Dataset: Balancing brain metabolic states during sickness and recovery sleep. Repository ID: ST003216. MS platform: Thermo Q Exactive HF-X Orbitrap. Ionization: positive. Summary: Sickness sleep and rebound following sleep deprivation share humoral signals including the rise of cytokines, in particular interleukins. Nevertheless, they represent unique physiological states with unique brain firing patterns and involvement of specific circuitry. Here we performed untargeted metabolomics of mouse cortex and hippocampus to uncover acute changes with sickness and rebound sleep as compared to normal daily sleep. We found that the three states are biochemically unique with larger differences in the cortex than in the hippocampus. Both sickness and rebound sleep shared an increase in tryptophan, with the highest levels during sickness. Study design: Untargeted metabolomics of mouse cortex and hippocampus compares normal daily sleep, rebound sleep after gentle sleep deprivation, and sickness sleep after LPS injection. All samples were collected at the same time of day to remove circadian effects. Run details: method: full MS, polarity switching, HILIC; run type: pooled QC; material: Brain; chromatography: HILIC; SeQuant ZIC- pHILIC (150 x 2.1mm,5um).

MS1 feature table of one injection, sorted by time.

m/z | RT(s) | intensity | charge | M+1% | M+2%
352.9228 | 928 | 5.3e5 | - | - | -
193.9927 | 928 | 3.3e5 | - | - | -
217.9977 | 929 | 5.0e6 | 1 | 4 | -
132.1018 | 929 | 2.3e6 | - | - | -
176.9675 | 929 | 7.3e5 | - | - | -
212.0902 | 929 | 3.9e5 | - | - | -
114.0662 | 931 | 3.2e6 | - | - | -
217.9977 | 933 | 4.7e6 | 1 | 4 | -
176.9527 | 934 | 7.4e5 | - | - | -
193.9765 | 934 | 2.8e5 | - | - | -
98.9841 | 935 | 1.4e6 | - | - | -
235.9662 | 935 | 5.7e5 | - | - | -
254.9482 | 936 | 4.5e5 | - | - | -
104.0705 | 937 | 4.4e6 | - | - | -
130.0498 | 938 | 2.5e6 | - | - | -
212.1211 | 938 | 3.0e5 | - | - | -
176.9911 | 940 | 6.4e5 | - | - | -
352.9246 | 940 | 4.3e5 | - | - | -
750.7890 | 942 | 3.1e5 | - | - | -
104.0705 | 943 | 4.5e6 | - | - | -
550.8805 | 943 | 4.1e6 | 1 | 4 | 3
135.1015 | 943 | 2.8e6 | - | - | -
122.0812 | 943 | 2.7e6 | - | - | -
726.8453 | 943 | 1.4e6 | 1 | 4 | 7
902.8095 | 943 | 4.9e5 | - | - | -
574.8261 | 943 | 4.6e5 | - | - | -
132.1019 | 944 | 2.3e6 | - | - | -
748.8269 | 944 | 1.3e6 | - | - | -
924.7911 | 944 | 4.7e5 | - | - | -
276.9302 | 944 | 2.6e5 | - | - | -
572.8624 | 945 | 3.5e6 | 1 | 3 | -
122.0811 | 945 | 2.8e6 | - | - | -
124.0869 | 945 | 1.3e6 | - | - | -
946.7726 | 945 | 3.8e5 | - | - | -
239.9796 | 945 | 2.9e5 | - | - | -
594.8444 | 946 | 2.5e6 | - | - | -
770.8087 | 946 | 1.2e6 | - | - | -
792.7910 | 946 | 8.0e5 | - | - | -
116.0818 | 946 | 3.3e5 | - | - | -
128.9534 | 947 | 5.3e6 | - | - | -
418.8805 | 947 | 4.8e6 | - | - | -
616.8264 | 947 | 2.0e6 | - | - | -
814.7726 | 947 | 8.3e5 | - | - | -
836.7539 | 947 | 6.0e5 | - | - | -
440.8626 | 949 | 3.9e6 | - | - | -
462.8443 | 949 | 3.3e6 | - | - | -
638.8084 | 949 | 1.7e6 | - | - | -
660.7902 | 949 | 1.5e6 | - | - | -
682.7723 | 949 | 1.4e6 | - | - | -
858.7362 | 949 | 6.6e5 | - | - | -
902.6995 | 949 | 5.1e5 | - | - | -
880.7176 | 949 | 4.3e5 | - | - | -
704.7541 | 949 | 3.7e5 | - | - | -
264.8988 | 950 | 5.8e6 | - | - | -
484.8263 | 950 | 1.4e6 | - | - | -
546.8267 | 950 | 9.7e5 | - | - | -
506.8083 | 950 | 6.4e5 | - | - | -
590.7907 | 950 | 5.6e5 | - | - | -
568.8085 | 950 | 5.1e5 | - | - | -
766.7544 | 950 | 5.0e5 | - | - | -
630.8089 | 950 | 4.4e5 | - | - | -
652.7912 | 950 | 3.7e5 | - | - | -
612.7726 | 950 | 3.2e5 | - | - | -
286.8807 | 951 | 3.9e6 | - | - | -
326.8731 | 951 | 2.6e6 | - | - | -
370.8629 | 951 | 5.7e5 | - | - | -
454.8452 | 951 | 3.8e5 | - | - | -
696.7549 | 951 | 3.8e5 | - | - | -
432.8631 | 951 | 3.2e5 | - | - | -
282.9092 | 951 | 2.9e5 | - | - | -
736.7729 | 951 | 2.9e5 | - | - | -
758.7547 | 951 | 2.7e5 | - | - | -
718.7368 | 951 | 2.6e5 | - | - | -
261.9615 | 952 | 1.1e6 | - | - | -
410.8813 | 952 | 7.0e5 | - | - | -
578.8459 | 952 | 5.3e5 | - | - | -
684.8102 | 952 | 4.9e5 | - | - | -
538.8273 | 952 | 4.9e5 | - | - | -
516.8455 | 952 | 3.7e5 | - | - | -
600.8277 | 952 | 3.2e5 | - | - | -
392.8448 | 953 | 2.0e6 | - | - | -
432.8373 | 953 | 1.1e6 | - | - | -
560.8094 | 953 | 5.8e5 | - | - | -
538.8015 | 953 | 4.5e5 | - | - | -
582.7913 | 953 | 4.4e5 | - | - | -
644.7915 | 953 | 4.0e5 | - | - | -
706.7917 | 953 | 3.7e5 | - | - | -
768.7922 | 953 | 3.4e5 | - | - | -
476.8271 | 953 | 3.3e5 | - | - | -
622.8098 | 953 | 3.2e5 | - | - | -
790.7741 | 953 | 2.8e5 | - | - | -
662.8280 | 953 | 2.6e5 | - | - | -
494.8635 | 954 | 5.6e5 | - | - | -
666.7736 | 954 | 5.3e5 | - | - | -
498.8088 | 954 | 5.2e5 | - | - | -
688.7555 | 954 | 4.9e5 | - | - | -
604.7730 | 954 | 4.0e5 | - | - | -
516.8198 | 954 | 3.3e5 | - | - | -
710.7372 | 954 | 3.1e5 | - | - | -
658.8282 | 954 | 2.7e5 | - | - | -
492.8236 | 954 | 2.7e5 | - | - | -
472.8276 | 955 | 4.1e5 | - | - | -
711.8108 | 955 | 3.2e5 | - | - | -
128.9416 | 956 | 1.5e6 | - | - | -
601.8462 | 956 | 4.0e5 | - | - | -
499.8275 | 956 | 3.8e5 | - | - | -
742.8103 | 956 | 3.5e5 | - | - | -
822.7936 | 956 | 3.4e5 | - | - | -
696.8196 | 956 | 3.3e5 | - | - | -
621.8556 | 958 | 6.2e5 | - | - | -
435.8548 | 958 | 4.1e5 | - | - | -
643.8374 | 958 | 3.9e5 | - | - | -
700.8191 | 958 | 3.3e5 | - | - | -
283.9433 | 958 | 2.9e5 | - | - | -
539.8463 | 958 | 2.7e5 | - | - | -
764.7383 | 958 | 2.7e5 | - | - | -
782.7746 | 958 | 2.6e5 | - | - | -
665.8197 | 958 | 2.6e5 | - | - | -
105.0423 | 959 | 3.1e6 | 1 | 5 | -
144.9274 | 959 | 1.4e6 | - | - | -
592.8026 | 959 | 1.2e6 | - | - | -
486.8642 | 959 | 1.1e6 | - | - | -
530.8283 | 959 | 1.0e6 | - | - | -
508.8463 | 959 | 8.1e5 | - | - | -
636.7923 | 959 | 7.9e5 | - | - | -
464.8824 | 959 | 7.5e5 | - | - | -
442.9004 | 959 | 7.5e5 | - | - | -
614.8103 | 959 | 7.2e5 | - | - | -
610.8649 | 959 | 7.0e5 | - | - | -
592.8282 | 959 | 6.9e5 | - | - | -
676.8104 | 959 | 5.7e5 | - | - | -
800.8113 | 959 | 5.7e5 | - | - | -
698.7670 | 959 | 5.4e5 | - | - | -
674.8378 | 959 | 5.3e5 | - | - | -
128.9574 | 959 | 5.2e5 | - | - | -
738.8111 | 959 | 4.5e5 | - | - | -
314.9024 | 959 | 4.4e5 | - | - | -
393.8639 | 959 | 4.3e5 | - | - | -
811.8021 | 959 | 3.8e5 | - | - | -
884.7939 | 959 | 3.7e5 | - | - | -
581.8374 | 959 | 3.7e5 | - | - | -
202.9245 | 959 | 3.6e5 | - | - | -
842.8022 | 959 | 3.2e5 | - | - | -
760.7925 | 959 | 3.1e5 | - | - | -
129.0520 | 959 | 2.7e5 | - | - | -
446.8459 | 960 | 6.0e6 | 1 | 4 | 3
296.9179 | 960 | 4.0e6 | 1 | 5 | -
318.8998 | 960 | 3.7e6 | 1 | 4 | -
486.8384 | 960 | 3.6e6 | 1 | 4 | -
208.9385 | 960 | 3.0e6 | - | - | -
135.1015 | 960 | 2.6e6 | - | - | -
358.9181 | 960 | 2.5e6 | - | - | -
212.9357 | 960 | 2.2e6 | - | - | -
526.8828 | 960 | 1.7e6 | 1 | 9 | -
128.9563 | 960 | 1.7e6 | - | - | -
128.9423 | 960 | 1.6e6 | - | - | -
128.9558 | 960 | 1.5e6 | - | - | -
424.8639 | 960 | 1.5e6 | - | - | -
402.8820 | 960 | 1.3e6 | - | - | -
173.0807 | 960 | 7.0e5 | - | - | -
358.8922 | 960 | 6.0e5 | - | - | -
212.0327 | 960 | 4.5e5 | - | - | -
720.7742 | 960 | 4.1e5 | - | - | -
747.8292 | 960 | 3.4e5 | - | - | -
541.8193 | 960 | 3.2e5 | - | - | -
612.8376 | 960 | 3.1e5 | - | - | -
104.0082 | 960 | 3.0e5 | - | - | -
727.8201 | 960 | 3.0e5 | - | - | -
559.8558 | 960 | 2.8e5 | - | - | -
733.7919 | 960 | 2.8e5 | - | - | -
274.9358 | 961 | 4.8e6 | 1 | 5 | -
552.8101 | 961 | 3.0e6 | - | - | -
380.9000 | 961 | 2.0e6 | - | - | -
136.0618 | 961 | 2.0e6 | - | - | -
252.9281 | 961 | 1.4e6 | - | - | -
632.8467 | 961 | 1.2e6 | - | - | -
548.8645 | 961 | 9.9e5 | - | - | -
716.8290 | 961 | 8.7e5 | - | - | -
348.8809 | 961 | 6.2e5 | - | - | -
685.8290 | 961 | 5.5e5 | - | - | -
663.8471 | 961 | 5.2e5 | - | - | -
157.0835 | 961 | 5.1e5 | - | - | -
705.8380 | 961 | 4.5e5 | - | - | -
590.8556 | 961 | 4.4e5 | - | - | -
694.8471 | 961 | 4.4e5 | - | - | -
466.8422 | 961 | 4.2e5 | - | - | -
698.7922 | 961 | 4.2e5 | - | - | -
147.9981 | 961 | 4.1e5 | - | - | -
758.8200 | 961 | 4.1e5 | - | - | -
466.8549 | 961 | 3.3e5 | - | - | -
579.8645 | 961 | 3.1e5 | - | - | -
853.7940 | 961 | 2.7e5 | - | - | -
784.8017 | 961 | 2.6e5 | - | - | -
106.9715 | 962 | 2.8e6 | - | - | -
234.0770 | 962 | 2.4e6 | - | - | -
658.7742 | 962 | 1.1e6 | - | - | -
570.8466 | 962 | 8.9e5 | - | - | -
654.8289 | 962 | 8.1e5 | - | - | -
769.8111 | 962 | 3.5e5 | - | - | -
647.8374 | 962 | 3.4e5 | - | - | -
